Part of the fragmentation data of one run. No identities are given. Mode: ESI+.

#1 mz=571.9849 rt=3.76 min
Peak m/z	relative abundance (%)
133.090	21
155.094	9
155.109	10
235.294	9
243.133	10
251.048	8
265.151	17
311.092	8
450.224	9
540.521	9
569.850	11
569.981	33
570.296	29
571.987	100

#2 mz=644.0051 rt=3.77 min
Peak m/z	relative abundance (%)
205.016	5
317.999	9
331.059	6
444.930	6
506.653	6
540.012	7
569.801	5
582.343	5
602.029	12
609.328	5
632.662	8
640.992	12
641.507	6
644.010	100

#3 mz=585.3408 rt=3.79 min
Peak m/z	relative abundance (%)
89.064	82
133.090	100
151.020	37
177.116	100
188.106	93
199.126	33
222.006	37
314.947	37
380.044	37
419.805	38
504.494	37
516.761	47
532.591	53
554.552	33

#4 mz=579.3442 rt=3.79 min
Peak m/z	relative abundance (%)
87.048	17
89.065	96
102.073	21
124.083	17
133.089	100
146.096	13
155.103	45
166.094	26
177.116	51
199.129	37
221.138	38
222.143	10
243.153	15
485.323	12

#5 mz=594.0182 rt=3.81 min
Peak m/z	relative abundance (%)
89.063	50
102.072	59
133.091	100
144.077	16
155.105	25
177.116	34
188.110	16
199.100	14
199.130	29
221.143	45
239.146	15
243.153	38
343.163	17
344.167	15

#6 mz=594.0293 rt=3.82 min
Peak m/z	relative abundance (%)
87.046	13
89.065	43
102.072	58
124.082	19
133.089	100
146.098	30
177.115	67
199.128	42
206.776	15
221.138	17
222.149	16
243.149	14
265.161	16
591.355	13

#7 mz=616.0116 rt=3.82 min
Peak m/z	relative abundance (%)
133.085	15
245.938	26
247.931	27
248.916	16
268.986	15
269.939	28
274.931	16
285.952	19
287.949	16
349.971	13
477.983	16
614.003	15
614.342	24
616.007	100

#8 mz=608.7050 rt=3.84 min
Peak m/z	relative abundance (%)
80.058	13
89.065	100
102.073	15
133.089	89
177.114	48
199.132	23
221.144	16
236.132	15
243.155	12
265.166	11
278.992	11
280.189	10
287.300	11
309.167	16

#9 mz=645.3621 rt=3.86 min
Peak m/z	relative abundance (%)
89.065	34
139.058	31
144.082	28
227.124	39
232.132	55
243.043	28
340.992	30
344.117	28
351.000	28
353.201	29
638.366	53
643.359	78
643.690	68
645.366	100

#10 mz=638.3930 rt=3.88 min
Peak m/z	relative abundance (%)
87.051	26
89.064	55
117.096	26
124.085	18
133.089	100
146.098	34
155.102	24
168.106	15
177.117	26
199.132	20
243.161	34
327.207	16
510.927	13
602.022	14

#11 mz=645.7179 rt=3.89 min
Peak m/z	relative abundance (%)
80.060	11
89.063	29
104.948	11
133.091	34
177.118	10
199.125	19
215.189	10
219.100	10
287.152	15
348.008	13
618.072	12
618.148	10
643.712	11
644.012	100

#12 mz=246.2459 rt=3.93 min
Peak m/z	relative abundance (%)
106.091	5
158.978	3
179.019	4
183.955	3
186.927	2
187.982	3
202.013	5
202.221	3
206.042	6
219.017	3
219.874	4
228.239	3
229.237	3
246.245	100

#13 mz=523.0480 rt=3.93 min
Peak m/z	relative abundance (%)
89.064	68
102.070	19
113.065	16
117.095	18
124.087	13
133.090	100
146.095	34
155.101	36
166.094	33
177.115	59
210.119	17
232.138	12
233.071	13
523.043	15

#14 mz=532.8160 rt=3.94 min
Peak m/z	relative abundance (%)
80.059	16
87.052	14
89.065	92
124.084	51
131.073	14
133.089	100
144.079	14
146.096	21
163.028	13
166.094	19
168.104	27
177.116	26
243.152	25
438.234	15

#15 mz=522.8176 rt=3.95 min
Peak m/z	relative abundance (%)
87.049	20
89.065	30
124.086	15
133.089	100
146.098	28
155.105	15
166.090	9
168.112	29
177.114	48
199.129	15
396.076	10
416.275	12
481.251	14
521.289	10

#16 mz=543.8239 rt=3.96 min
Peak m/z	relative abundance (%)
89.065	89
102.075	23
107.077	22
124.085	26
133.089	100
155.103	48
166.092	44
175.090	18
177.114	73
188.107	56
199.129	42
210.120	39
235.802	18
254.142	20

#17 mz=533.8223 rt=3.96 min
Peak m/z	relative abundance (%)
80.060	48
87.048	22
89.064	86
102.072	33
124.084	48
133.090	100
144.081	16
146.099	30
155.101	22
175.098	17
177.115	50
188.110	17
199.125	31
531.539	14

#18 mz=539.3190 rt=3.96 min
Peak m/z	relative abundance (%)
89.063	58
102.073	23
124.087	32
133.091	100
146.097	23
155.103	16
175.086	16
177.117	29
188.104	26
210.117	26
212.137	15
221.142	23
243.154	15
265.167	15

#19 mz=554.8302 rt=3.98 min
Peak m/z	relative abundance (%)
89.065	100
102.072	28
124.083	24
133.090	80
134.088	14
144.081	14
146.096	19
155.102	31
166.095	12
168.109	25
177.114	40
188.107	17
199.129	31
265.138	12

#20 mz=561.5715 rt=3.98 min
Peak m/z	relative abundance (%)
80.062	24
89.065	91
102.075	28
124.083	24
133.089	89
146.095	41
155.102	41
166.093	36
175.093	23
177.116	100
199.129	32
201.115	20
207.055	17
221.140	35

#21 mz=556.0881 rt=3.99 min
Peak m/z	relative abundance (%)
87.050	15
89.065	83
102.073	30
107.075	12
124.084	29
133.090	100
134.091	11
144.080	10
146.097	31
155.103	35
168.113	16
177.115	58
199.134	16
221.139	20

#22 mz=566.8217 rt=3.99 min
Peak m/z	relative abundance (%)
80.059	21
87.048	30
89.066	69
102.072	24
124.083	36
133.090	100
144.081	26
155.102	37
177.118	42
199.127	28
210.121	22
221.141	50
411.223	25
565.312	26

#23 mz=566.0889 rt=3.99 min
Peak m/z	relative abundance (%)
80.061	14
87.047	24
89.064	100
102.072	22
124.082	20
133.091	79
144.081	14
155.101	22
177.115	55
188.104	20
199.125	15
210.116	26
411.222	16
545.207	24

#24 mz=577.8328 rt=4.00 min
Peak m/z	relative abundance (%)
80.060	34
89.064	100
102.071	33
124.083	53
133.090	93
134.092	24
146.097	25
155.101	23
164.109	23
168.115	26
177.115	56
188.104	23
243.154	36
577.826	46

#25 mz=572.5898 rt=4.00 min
Peak m/z	relative abundance (%)
89.064	100
102.073	26
133.091	94
146.095	55
155.102	17
175.103	12
177.113	35
188.105	30
199.109	15
199.130	23
210.121	32
221.138	39
265.165	14
355.259	15

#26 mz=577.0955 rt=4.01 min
Peak m/z	relative abundance (%)
80.060	24
89.064	100
102.073	27
124.084	46
133.089	97
146.099	26
155.102	20
168.109	16
175.098	11
177.115	69
199.126	15
221.140	30
243.152	11
265.166	11

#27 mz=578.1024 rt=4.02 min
Peak m/z	relative abundance (%)
80.061	15
89.065	100
102.072	28
107.077	16
124.084	56
133.090	91
146.096	39
155.101	47
166.089	19
168.111	23
177.115	40
199.128	22
221.139	18
243.152	18

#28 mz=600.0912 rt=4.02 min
Peak m/z	relative abundance (%)
89.064	76
133.090	60
137.065	32
146.098	29
155.102	30
177.112	28
188.106	33
219.120	32
221.138	65
232.130	45
235.798	34
254.148	31
598.583	42
600.086	100

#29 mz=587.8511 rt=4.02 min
Peak m/z	relative abundance (%)
80.060	22
87.048	18
89.064	87
102.071	36
124.085	36
133.090	87
146.097	20
155.102	31
166.095	22
168.110	25
177.114	100
199.131	17
221.141	52
243.155	17

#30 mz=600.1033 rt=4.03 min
Peak m/z	relative abundance (%)
87.049	23
89.064	68
102.073	18
124.087	23
133.090	100
146.096	21
155.096	11
166.091	18
168.111	15
177.114	49
188.106	11
199.127	13
221.141	31
265.163	10

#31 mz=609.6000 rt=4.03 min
Peak m/z	relative abundance (%)
80.058	43
87.048	31
89.064	100
131.069	27
133.091	84
166.092	42
177.115	47
199.131	32
210.117	25
221.143	26
235.799	25
254.146	31
276.155	23
609.597	41

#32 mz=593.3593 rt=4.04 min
Peak m/z	relative abundance (%)
87.048	28
89.063	62
102.071	19
124.086	38
131.076	18
133.089	100
146.095	21
166.093	27
168.112	14
177.114	48
188.107	16
189.047	15
199.129	24
270.895	18

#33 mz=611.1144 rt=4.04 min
Peak m/z	relative abundance (%)
87.050	12
89.065	67
102.071	24
117.096	11
124.084	27
133.089	100
146.096	14
155.103	18
168.111	13
175.099	10
177.114	76
199.129	23
210.117	15
221.140	37

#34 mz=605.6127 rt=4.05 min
Peak m/z	relative abundance (%)
80.060	23
89.064	61
102.072	22
124.083	32
133.091	100
146.098	23
155.102	44
166.096	17
168.111	28
177.117	79
199.123	26
219.120	24
221.143	28
277.095	24

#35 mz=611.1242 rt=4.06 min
Peak m/z	relative abundance (%)
80.060	10
87.048	15
89.065	52
102.070	18
124.085	26
133.090	100
146.095	14
155.104	28
164.106	12
166.095	12
168.112	16
177.115	53
199.126	39
221.142	26

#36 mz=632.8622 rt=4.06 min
Peak m/z	relative abundance (%)
80.060	25
89.065	100
124.087	30
131.076	23
133.089	85
144.082	36
146.095	41
166.097	25
177.112	70
188.103	35
199.124	40
210.119	31
232.131	32
254.143	34

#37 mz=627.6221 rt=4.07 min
Peak m/z	relative abundance (%)
87.050	16
89.065	100
133.089	75
177.114	66
188.105	19
199.125	15
221.143	30
232.131	19
243.151	22
248.916	14
269.945	15
280.155	22
624.034	53
625.041	20

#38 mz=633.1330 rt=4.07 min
Peak m/z	relative abundance (%)
87.050	13
89.065	66
102.070	15
124.084	33
133.089	100
146.097	23
155.102	22
168.110	13
175.101	16
177.115	58
199.129	29
221.142	36
232.135	12
243.155	22

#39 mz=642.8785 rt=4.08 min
Peak m/z	relative abundance (%)
80.061	40
87.048	37
89.065	57
90.067	19
102.073	20
117.096	17
124.083	28
133.090	58
144.082	29
168.110	17
177.115	100
199.130	17
210.121	34
221.138	56

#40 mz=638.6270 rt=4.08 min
Peak m/z	relative abundance (%)
80.060	40
87.049	28
89.065	90
102.071	53
124.083	32
131.071	25
133.090	100
144.080	29
155.102	33
166.092	25
177.115	71
188.106	34
279.828	22
602.009	23

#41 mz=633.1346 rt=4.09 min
Peak m/z	relative abundance (%)
80.059	34
87.048	14
89.065	89
124.082	27
133.088	100
146.097	30
155.103	18
164.107	11
168.110	12
177.116	51
221.146	18
232.132	14
243.154	14
265.161	20

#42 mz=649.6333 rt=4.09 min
Peak m/z	relative abundance (%)
87.047	23
89.065	100
102.073	15
124.083	27
133.090	80
144.082	28
146.099	24
166.092	18
177.116	68
188.110	26
199.130	24
221.139	37
243.158	23
380.973	15

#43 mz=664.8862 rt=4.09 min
Peak m/z	relative abundance (%)
89.065	100
117.097	21
133.088	66
166.093	23
168.108	29
177.116	52
188.105	21
221.143	28
232.132	25
233.071	19
276.154	28
622.027	39
660.151	20
664.882	44

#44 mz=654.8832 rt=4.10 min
Peak m/z	relative abundance (%)
87.048	11
89.064	58
102.072	18
124.084	16
133.089	100
134.091	11
146.098	13
155.102	15
177.115	37
190.122	13
199.130	26
210.120	10
221.141	35
265.165	11

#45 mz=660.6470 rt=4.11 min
Peak m/z	relative abundance (%)
80.060	27
89.065	51
102.070	17
124.086	27
133.091	96
144.080	20
155.104	20
166.096	25
168.108	28
175.093	20
177.116	100
188.106	27
210.120	23
221.141	19

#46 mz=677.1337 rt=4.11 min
Peak m/z	relative abundance (%)
87.048	16
89.064	54
124.084	31
133.090	83
144.079	25
146.097	13
155.101	16
166.090	21
177.114	26
204.773	17
243.154	15
254.148	13
675.374	26
677.134	100

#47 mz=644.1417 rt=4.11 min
Peak m/z	relative abundance (%)
87.050	31
89.064	79
117.094	39
124.084	66
133.089	100
146.098	32
155.101	22
166.097	33
168.109	34
177.113	70
199.130	26
221.142	37
602.029	19
640.978	20

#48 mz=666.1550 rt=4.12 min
Peak m/z	relative abundance (%)
80.060	18
87.051	22
89.064	58
124.085	31
133.089	100
146.098	31
155.103	34
168.109	22
177.115	73
190.121	23
199.128	31
221.143	43
243.152	25
265.167	25

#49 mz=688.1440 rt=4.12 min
Peak m/z	relative abundance (%)
89.064	66
102.073	14
124.086	40
133.090	100
144.080	14
155.105	39
166.093	24
168.111	20
177.115	73
190.125	14
221.146	18
243.152	20
265.167	21
688.145	69

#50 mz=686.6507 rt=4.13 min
Peak m/z	relative abundance (%)
89.064	86
102.071	20
117.093	16
124.086	42
131.071	15
133.089	100
146.098	23
155.101	26
168.110	16
177.115	63
188.110	19
199.130	28
221.141	29
232.132	17

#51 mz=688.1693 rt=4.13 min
Peak m/z	relative abundance (%)
87.049	14
89.064	84
102.073	26
124.085	17
131.075	19
133.089	100
146.098	28
155.102	24
168.110	18
177.115	89
190.123	18
199.129	34
221.142	55
243.153	16

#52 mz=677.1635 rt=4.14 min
Peak m/z	relative abundance (%)
89.064	84
102.071	22
117.097	15
133.090	100
146.096	26
168.112	17
177.115	88
188.105	17
199.128	39
210.121	14
221.142	29
243.155	14
265.169	14
309.195	18

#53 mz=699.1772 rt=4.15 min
Peak m/z	relative abundance (%)
80.060	26
87.048	15
89.064	66
102.072	14
124.083	21
133.089	100
146.097	32
155.103	24
168.110	15
177.115	81
199.128	33
221.140	27
243.155	23
265.165	23

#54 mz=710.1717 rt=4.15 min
Peak m/z	relative abundance (%)
80.060	22
87.049	20
89.064	100
102.073	30
133.089	93
146.099	23
155.104	24
168.109	17
177.114	83
199.128	37
221.141	50
243.155	20
265.161	17
710.172	21

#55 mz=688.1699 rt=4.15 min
Peak m/z	relative abundance (%)
87.052	18
89.065	63
102.075	10
117.092	14
124.083	33
133.090	100
146.095	18
155.102	19
166.095	10
177.114	38
199.129	11
221.141	24
243.163	12
265.166	26

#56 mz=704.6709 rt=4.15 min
Peak m/z	relative abundance (%)
89.066	57
102.072	15
124.085	19
131.074	20
133.089	100
144.082	20
166.093	17
177.116	38
188.107	17
219.122	15
221.124	31
254.145	24
265.163	21
644.015	49

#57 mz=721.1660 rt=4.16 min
Peak m/z	relative abundance (%)
87.050	19
89.065	50
102.072	21
117.095	13
124.085	17
133.089	100
144.080	13
146.100	16
177.114	54
188.112	17
199.129	18
221.142	48
243.156	15
721.163	54

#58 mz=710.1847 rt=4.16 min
Peak m/z	relative abundance (%)
87.048	13
89.064	82
102.072	26
117.096	15
124.085	31
133.090	100
146.096	27
155.103	20
168.110	15
177.115	83
199.129	24
221.140	40
243.154	16
265.167	23

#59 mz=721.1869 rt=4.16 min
Peak m/z	relative abundance (%)
80.061	25
87.049	28
89.064	89
102.071	22
124.084	41
133.089	100
146.098	27
155.104	16
168.110	20
177.116	73
190.121	16
199.130	28
221.142	25
243.152	19

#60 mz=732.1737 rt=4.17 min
Peak m/z	relative abundance (%)
89.064	60
117.096	26
124.085	18
133.089	100
146.097	23
155.102	33
166.094	18
177.115	69
188.105	23
199.124	19
221.140	32
265.165	25
276.158	17
732.168	49

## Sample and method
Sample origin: Homo sapiens
Instrument: impact
Sample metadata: material: feces; clinical group: healthy; time: day 6; method: C18 reverse phase, ESI positive, Maxis Impact HD; extract: ethanol-water (9:1)
Data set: Malawi Legume Study
Accession: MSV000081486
